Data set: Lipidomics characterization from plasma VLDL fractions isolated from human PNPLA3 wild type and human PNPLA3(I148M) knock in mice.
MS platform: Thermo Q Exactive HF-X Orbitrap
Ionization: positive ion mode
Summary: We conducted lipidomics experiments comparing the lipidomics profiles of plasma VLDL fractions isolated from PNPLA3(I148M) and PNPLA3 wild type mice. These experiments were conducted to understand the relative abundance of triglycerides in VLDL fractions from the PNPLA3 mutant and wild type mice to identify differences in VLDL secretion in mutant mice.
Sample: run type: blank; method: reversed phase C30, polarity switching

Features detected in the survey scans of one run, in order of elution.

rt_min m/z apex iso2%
21.62 204.1240 1.7e5 -
21.62 351.2138 1.4e5 -
21.62 313.1982 1.3e5 -
21.62 444.1868 1.3e5 -
21.62 242.1247 1.2e5 -
21.63 224.8659 1.5e5 -
21.63 273.1311 1.4e5 -
21.63 615.4879 1.3e5 -
21.65 875.7555 1.9e5 -
21.65 668.6175 1.6e5 -
21.65 258.1561 1.3e5 -
21.66 252.1811 1.9e5 -
21.66 561.5723 1.3e5 -
21.66 589.6028 1.3e5 -
21.68 725.6879 1.6e5 -
21.68 702.5367 1.4e5 -
21.68 393.2974 1.2e5 -
21.71 850.7861 1.9e5 -
21.71 251.1252 1.4e5 -
21.72 202.1438 1.8e5 -
21.72 378.3210 1.6e5 -
21.72 429.3188 1.6e5 -
21.74 496.3848 1.7e5 -
21.74 257.1360 1.7e5 -
21.74 214.1801 1.6e5 -
21.74 365.1923 1.6e5 -
21.74 224.1500 1.5e5 -
21.74 313.1982 1.5e5 -
21.74 739.7040 1.4e5 -
21.74 638.6278 1.4e5 -
21.74 364.3053 1.4e5 -
21.74 310.1122 1.3e5 -
21.74 673.6964 1.2e5 -
21.74 293.2086 1.2e5 -
21.74 701.7291 1.1e5 -
21.75 212.1757 1.8e5 -
21.75 309.1534 1.1e5 -
21.77 824.7704 1.9e5 -
21.77 440.3134 1.9e5 -
21.77 452.3581 1.7e5 -
21.77 675.6585 1.6e5 -
21.77 757.6933 1.4e5 -
21.77 339.2136 1.2e5 -
21.77 225.2324 1.1e5 -
21.77 245.1608 1.1e5 -
21.78 235.1174 1.5e5 -
21.78 357.1518 1.3e5 -
21.78 475.3936 1.3e5 -
21.78 281.2335 1.2e5 -
21.80 304.1210 1.9e5 -
21.80 444.1863 1.4e5 -
21.81 309.2034 1.9e5 -
21.81 225.2073 1.6e5 -
21.81 440.3850 1.3e5 -
21.82 331.2092 1.9e5 -
21.82 373.1832 1.8e5 -
21.82 274.1509 1.1e5 -
21.82 336.2020 1.1e5 -
21.84 229.1048 1.8e5 -
21.84 222.1348 1.5e5 -
21.84 329.1570 1.4e5 -
21.84 302.2336 1.3e5 -
21.84 249.0958 1.3e5 -
21.84 288.1300 1.3e5 -
21.84 429.3190 1.1e5 -
21.85 267.1436 1.7e5 -
21.85 257.1143 1.2e5 -
21.87 271.1764 1.7e5 -
21.87 222.1712 1.4e5 -
21.87 349.2827 1.2e5 -
21.87 281.1722 1.2e5 -
21.87 218.1081 1.1e5 -
21.88 815.7169 1.7e5 -
21.90 301.1620 2.0e5 -
21.90 288.2532 1.7e5 -
21.90 257.1722 1.3e5 -
21.90 339.2138 1.2e5 -
21.90 229.1914 1.1e5 -
21.91 691.6117 1.3e5 -
21.91 365.1547 1.2e5 -
21.91 243.1704 1.1e5 -
21.93 293.1721 1.8e5 -
21.93 283.1873 1.4e5 -
21.93 282.1918 1.2e5 -
21.94 335.9782 1.9e5 -
21.94 563.5339 1.5e5 -
21.94 339.2504 1.4e5 -
21.94 280.2572 1.2e5 -
21.94 227.0702 1.2e5 -
21.96 918.8483 2.1e5 -
21.96 419.3150 1.9e5 -
21.96 615.4878 1.6e5 -
21.97 407.3345 1.5e5 -
21.97 279.1576 1.3e5 -
21.97 369.2612 1.2e5 -
21.99 409.3716 1.5e5 -
22.00 787.6880 2.1e5 -
22.00 432.2381 2.1e5 -
22.00 475.3933 1.5e5 -
22.00 207.1492 1.5e5 -
22.00 584.4736 1.5e5 -
22.00 224.1586 1.3e5 -
22.00 561.5721 1.2e5 -
22.01 325.2597 1.4e5 -
22.03 420.3318 1.8e5 -
22.03 730.6598 1.5e5 -
22.03 275.1467 1.5e5 -
22.03 224.1499 1.5e5 -
22.03 254.1610 1.4e5 -
22.03 547.2890 1.3e5 -
22.03 284.1969 1.1e5 -
22.04 717.7238 1.9e5 -
22.04 765.7197 1.7e5 -
22.04 321.2642 1.4e5 -
22.04 258.1561 1.4e5 -
22.04 1071.9400 1.4e5 -
22.04 242.1247 1.4e5 -
22.04 357.1519 1.2e5 -
22.04 296.1709 1.1e5 -
22.04 216.1595 1.1e5 -
22.04 513.3041 1.1e5 -
22.06 969.8902 1.5e5 -
22.06 240.1530 1.4e5 -
22.06 757.6930 1.3e5 -
22.06 309.1670 1.2e5 -
22.07 261.2424 1.9e5 -
22.07 549.4821 1.7e5 -
22.07 211.1441 1.4e5 -
22.07 371.1022 1.4e5 -
22.07 286.1341 1.4e5 -
22.07 798.7199 1.3e5 -
22.07 638.6278 1.3e5 -
22.07 233.1010 1.3e5 -
22.07 368.3159 1.2e5 -
22.09 740.5782 1.7e5 -
22.09 381.3404 1.5e5 -
22.12 209.1648 1.6e5 -
22.12 309.1535 1.3e5 -
22.13 240.1080 1.4e5 -
22.15 311.1827 1.8e5 -
22.15 549.5376 1.7e5 -
22.15 878.8168 1.5e5 -
22.15 360.1804 1.3e5 -
22.15 837.5911 1.2e5 -
22.16 266.2226 1.4e5 -
22.16 691.6116 1.3e5 -
22.16 256.2271 1.3e5 -
22.18 533.5409 1.8e5 -
22.18 830.7103 1.7e5 -
22.18 217.1198 1.6e5 -
22.18 257.1360 1.3e5 -
22.18 222.1713 1.3e5 -
22.19 268.1397 1.8e5 -
22.19 740.7020 1.8e5 -
22.19 815.7173 1.4e5 -
22.19 243.1703 1.4e5 -
22.22 600.4685 1.4e5 -
22.23 210.0985 2.0e5 -
22.23 216.1456 1.5e5 -
22.23 288.2532 1.3e5 -
22.23 380.2770 1.2e5 -
22.23 349.2827 9.7e4 -
22.25 701.7291 1.8e5 -
22.25 227.1865 1.6e5 -
22.25 229.1047 1.6e5 -
22.25 357.1520 1.5e5 -
22.25 238.1914 1.4e5 -
22.25 263.1866 1.3e5 -
22.25 218.1082 1.1e5 -
22.26 801.4948 1.7e5 -
22.28 228.1457 1.8e5 -
22.28 969.8898 1.6e5 -
22.28 341.2298 1.4e5 -
22.29 283.1873 1.5e5 -
22.29 252.1810 1.4e5 -
22.31 645.6658 2.1e5 -
22.31 408.3323 1.8e5 -
22.31 735.6381 1.5e5 -
22.31 666.6016 1.4e5 -
22.31 337.1602 1.2e5 -
22.31 249.1329 1.1e5 -
22.32 739.7038 2.1e5 -
22.32 372.2802 1.8e5 -
22.32 224.8671 1.7e5 -
22.32 432.2805 1.7e5 -
22.32 440.3139 1.5e5 -
22.32 798.7204 1.5e5 -
22.32 329.2447 1.4e5 -
22.32 251.1252 1.3e5 -
22.32 211.1440 1.3e5 -
22.32 252.1087 1.1e5 -
22.34 859.7618 1.9e5 -
22.34 496.3850 1.5e5 -
22.34 547.2887 1.5e5 -
22.34 327.1777 1.4e5 -
22.34 288.1300 1.2e5 -
22.34 215.1390 1.1e5 -
22.35 222.1348 1.5e5 -
22.35 293.2087 1.5e5 -
22.35 1000.9023 1.5e5 -
